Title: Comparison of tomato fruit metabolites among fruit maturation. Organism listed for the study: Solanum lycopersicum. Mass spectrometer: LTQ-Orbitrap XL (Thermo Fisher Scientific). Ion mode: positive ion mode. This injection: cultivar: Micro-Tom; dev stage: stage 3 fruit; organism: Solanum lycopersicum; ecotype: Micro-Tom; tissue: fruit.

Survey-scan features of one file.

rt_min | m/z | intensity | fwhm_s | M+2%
54.88 | 407.337 | 5.3e4 | 29 | -
54.91 | 424.363 | 1.7e5 | 33 | -
54.98 | 363.310 | 1.2e5 | 30 | -
54.98 | 247.118 | 1.1e5 | 21 | -
55.04 | 380.337 | 1.2e5 | 30 | -
55.04 | 319.284 | 1.2e5 | 24 | -
55.04 | 336.311 | 8.8e4 | 28 | -
55.21 | 275.258 | 5.0e4 | 28 | -
55.24 | 102.091 | 3.1e5 | 43 | -
55.24 | 132.004 | 8.0e4 | 2300 | -
55.31 | 124.015 | 6.0e4 | 2347 | -
55.44 | 254.248 | 1.2e5 | 26 | -
55.58 | 235.185 | 5.6e4 | 78 | -
55.71 | 235.186 | 4.2e4 | 66 | -
55.78 | 102.091 | 3.1e5 | 32 | -
56.02 | 791.592 | 5.3e4 | 34 | -
56.09 | 336.326 | 1.2e5 | 33 | -
56.12 | 790.589 | 1.1e5 | 36 | -
56.25 | 746.562 | 2.8e5 | 33 | -
56.25 | 685.510 | 4.6e4 | 34 | -
56.38 | 368.316 | 5.0e4 | 30 | -
56.41 | 235.184 | 5.0e4 | 11 | -
56.53 | 102.091 | 3.1e5 | 28 | -
56.56 | 641.483 | 7.0e4 | 34 | -
56.64 | 597.457 | 9.2e4 | 37 | -
56.67 | 679.439 | 4.8e4 | 36 | -
56.76 | 371.228 | 6.0e4 | 42 | -
56.78 | 635.413 | 6.1e4 | 40 | -
56.81 | 235.185 | 4.6e4 | 40 | -
56.81 | 235.176 | 4.6e4 | 57 | -
56.86 | 553.431 | 1.1e5 | 35 | -
56.86 | 247.118 | 4.7e4 | 20 | -
56.95 | 245.226 | 4.3e4 | 18 | -
56.97 | 263.237 | 1.0e5 | 21 | -
56.97 | 591.387 | 7.8e4 | 35 | -
56.97 | 547.360 | 7.1e4 | 44 | -
57.05 | 509.405 | 1.2e5 | 37 | -
57.05 | 327.201 | 9.6e4 | 40 | -
57.22 | 102.091 | 3.1e5 | 45 | -
57.22 | 283.175 | 1.4e5 | 41 | -
57.22 | 465.378 | 1.4e5 | 38 | -
57.26 | 239.149 | 1.4e5 | 44 | -
57.32 | 503.334 | 5.7e4 | 54 | -
57.37 | 235.184 | 6.1e4 | 79 | -
57.37 | 235.175 | 4.6e4 | 44 | -
57.40 | 336.326 | 3.0e5 | 26 | -
57.40 | 421.352 | 2.1e5 | 40 | -
57.40 | 466.410 | 5.3e4 | 34 | -
57.47 | 459.308 | 5.1e4 | 42 | -
57.56 | 377.326 | 3.9e5 | 40 | 2
57.56 | 422.384 | 6.6e4 | 38 | -
57.59 | 195.123 | 1.7e5 | 42 | -
57.69 | 333.300 | 1.6e5 | 42 | -
57.73 | 350.326 | 2.0e5 | 40 | -
57.73 | 151.096 | 1.5e5 | 42 | -
57.82 | 378.358 | 5.1e4 | 38 | -
57.86 | 102.091 | 2.9e5 | 29 | -
57.86 | 107.070 | 4.9e4 | 41 | -
57.95 | 268.263 | 1.7e5 | 21 | -
58.02 | 154.990 | 4.7e4 | 1990 | -
58.38 | 102.091 | 2.7e5 | 10 | -
59.14 | 102.091 | 2.9e5 | 44 | -
59.14 | 235.185 | 4.3e4 | 66 | -
59.17 | 804.604 | 8.4e4 | 44 | 12
59.37 | 760.578 | 2.4e5 | 46 | -
59.44 | 102.091 | 2.6e5 | 8 | -
59.47 | 235.175 | 4.2e4 | 13 | -
59.50 | 761.582 | 8.9e4 | 46 | -
59.65 | 102.091 | 2.5e5 | 25 | -
59.68 | 235.176 | 5.8e4 | 9 | -
59.90 | 235.184 | 6.6e4 | 40 | -
59.90 | 655.499 | 5.8e4 | 45 | -
60.04 | 235.176 | 5.0e4 | 14 | -
60.08 | 649.429 | 4.8e4 | 50 | -
60.13 | 611.473 | 7.0e4 | 46 | -
60.19 | 480.157 | 4.2e4 | 19 | -
60.25 | 463.130 | 1.3e5 | 19 | 20
60.25 | 445.120 | 5.6e4 | 19 | 22
60.28 | 371.228 | 5.5e4 | 55 | -
60.31 | 327.201 | 8.9e4 | 52 | -
60.34 | 102.091 | 2.4e5 | 69 | -
60.37 | 567.447 | 8.6e4 | 46 | -
60.37 | 605.402 | 5.2e4 | 53 | -
60.60 | 523.420 | 1.0e5 | 44 | -
60.66 | 561.376 | 5.3e4 | 69 | -
60.73 | 479.394 | 1.2e5 | 47 | -
60.76 | 283.175 | 1.3e5 | 52 | -
60.76 | 331.284 | 6.5e4 | 24 | -
60.76 | 416.275 | 5.2e4 | 22 | 13
60.76 | 350.258 | 5.0e4 | 18 | -
60.79 | 401.248 | 5.9e4 | 24 | -
60.82 | 517.350 | 5.4e4 | 58 | -
60.82 | 415.237 | 4.5e4 | 24 | -
60.85 | 234.132 | 7.9e4 | 22 | -
60.85 | 752.443 | 4.2e4 | 18 | -
60.88 | 205.633 | 9.1e4 | 28 | -
60.88 | 435.306 | 6.1e4 | 24 | -
60.91 | 313.274 | 6.9e4 | 24 | -
60.97 | 435.368 | 1.7e5 | 47 | -
60.97 | 480.426 | 4.4e4 | 42 | -
61.00 | 239.149 | 1.2e5 | 56 | -
61.00 | 473.324 | 4.4e4 | 54 | -
61.22 | 436.400 | 5.7e4 | 44 | -
61.28 | 391.342 | 3.5e5 | 49 | -
61.28 | 195.123 | 1.6e5 | 54 | -
61.28 | 392.373 | 4.3e4 | 47 | -
61.39 | 282.272 | 6.0e4 | 21 | -
61.41 | 282.286 | 5.4e4 | 25 | -
61.44 | 282.270 | 5.5e4 | 21 | -
61.47 | 364.342 | 2.1e5 | 47 | -
61.47 | 347.316 | 1.5e5 | 45 | -
61.47 | 247.242 | 8.0e4 | 21 | -
61.47 | 563.551 | 4.4e4 | 16 | -
61.50 | 151.096 | 1.5e5 | 52 | -
61.50 | 265.253 | 1.5e5 | 23 | -
61.50 | 390.313 | 5.7e4 | 28 | -
61.50 | 282.288 | 4.8e4 | 21 | -
61.63 | 107.070 | 5.0e4 | 48 | -
61.97 | 372.347 | 1.2e5 | 29 | -
62.16 | 270.279 | 6.5e4 | 23 | -
62.48 | 283.282 | 9.0e4 | 31 | -
62.58 | 235.175 | 6.6e4 | 14 | -
62.58 | 235.184 | 6.6e4 | 60 | -
62.84 | 515.421 | 5.9e4 | 18 | -
62.87 | 102.091 | 2.1e5 | 40 | -
63.30 | 354.337 | 8.7e4 | 22 | -
63.37 | 102.091 | 2.2e5 | 26 | -
63.37 | 551.853 | 4.7e4 | 1411 | -
63.67 | 235.185 | 6.8e4 | 24 | -
63.77 | 102.091 | 1.9e5 | 18 | -
63.77 | 551.351 | 7.2e4 | 1735 | -
63.97 | 235.176 | 7.4e4 | 14 | -
64.13 | 235.185 | 4.9e4 | 12 | -
64.40 | 235.175 | 4.2e4 | 28 | -
64.63 | 102.091 | 2.0e5 | 106 | -
65.22 | 414.358 | 7.7e4 | 50 | -
65.83 | 102.091 | 2.0e5 | 145 | -
66.16 | 527.384 | 6.0e4 | 34 | -
66.19 | 513.405 | 1.9e5 | 30 | 5
66.19 | 517.400 | 6.1e4 | 36 | -
66.23 | 561.390 | 5.6e4 | 36 | -
66.29 | 545.395 | 5.0e4 | 35 | -
66.51 | 235.184 | 4.6e4 | 28 | -
66.60 | 379.156 | 7.5e4 | 19 | -
66.65 | 871.479 | 7.3e4 | 19 | 13
66.65 | 738.389 | 5.3e4 | 19 | -
66.65 | 387.142 | 5.0e4 | 20 | -
66.65 | 682.363 | 5.0e4 | 17 | -
66.65 | 1245.579 | 4.8e4 | 19 | 31
66.86 | 284.295 | 2.2e5 | 24 | -
67.18 | 371.101 | 6.2e4 | 20 | 17
67.18 | 554.176 | 5.9e4 | 22 | 23
67.61 | 232.173 | 8.9e4 | 36 | -
67.67 | 341.305 | 3.8e5 | 22 | -
67.67 | 386.275 | 3.7e5 | 24 | -
67.67 | 378.289 | 3.2e5 | 28 | -
67.67 | 463.337 | 1.3e5 | 32 | -
67.67 | 444.306 | 1.1e5 | 32 | -
67.67 | 545.944 | 1.1e5 | 1545 | -
67.67 | 453.253 | 6.6e4 | 34 | -
67.67 | 376.342 | 5.7e4 | 22 | -
67.67 | 653.590 | 5.4e4 | 30 | -
67.70 | 1123.678 | 2.6e5 | 42 | -
67.70 | 761.588 | 1.9e5 | 24 | 11
67.70 | 423.286 | 1.5e5 | 30 | -
67.70 | 801.576 | 8.5e4 | 26 | 10
67.70 | 188.000 | 8.4e4 | 36 | -
67.70 | 443.268 | 8.2e4 | 40 | -
67.70 | 771.539 | 8.1e4 | 24 | -
67.70 | 458.232 | 6.7e4 | 36 | -
67.70 | 429.279 | 6.0e4 | 36 | -
67.70 | 199.135 | 6.0e4 | 34 | -
67.70 | 744.583 | 5.9e4 | 19 | -
67.70 | 427.290 | 4.3e4 | 38 | -
67.76 | 557.443 | 3.4e5 | 20 | -
67.76 | 741.582 | 2.3e5 | 22 | 11
67.76 | 386.777 | 2.0e5 | 22 | -
67.76 | 565.429 | 1.8e5 | 18 | -
67.76 | 370.300 | 1.6e5 | 26 | -
67.76 | 249.148 | 8.1e4 | 34 | -
67.76 | 736.598 | 6.8e4 | 17 | -
67.76 | 403.280 | 6.7e4 | 30 | -
67.76 | 1125.685 | 5.6e4 | 42 | -
67.79 | 219.648 | 1.8e5 | 40 | -
67.79 | 549.454 | 1.8e5 | 20 | -
67.79 | 248.148 | 1.7e5 | 36 | -
67.79 | 770.535 | 1.7e5 | 24 | -
67.79 | 227.634 | 8.7e4 | 36 | -
67.79 | 267.268 | 6.3e4 | 34 | -
67.79 | 338.342 | 4.9e4 | 42 | -
67.88 | 384.347 | 5.9e4 | 36 | -
68.11 | 310.310 | 4.9e4 | 24 | -
68.15 | 235.177 | 7.9e4 | 20 | -
68.28 | 102.091 | 1.5e5 | 317 | -
69.23 | 235.184 | 4.9e4 | 61 | -
69.77 | 540.612 | 2.3e5 | 1772 | -
69.77 | 541.281 | 8.7e4 | 1262 | -
69.80 | 235.185 | 5.1e4 | 44 | -
69.83 | 534.937 | 8.4e4 | 1457 | -
70.56 | 535.271 | 7.1e4 | 1235 | -
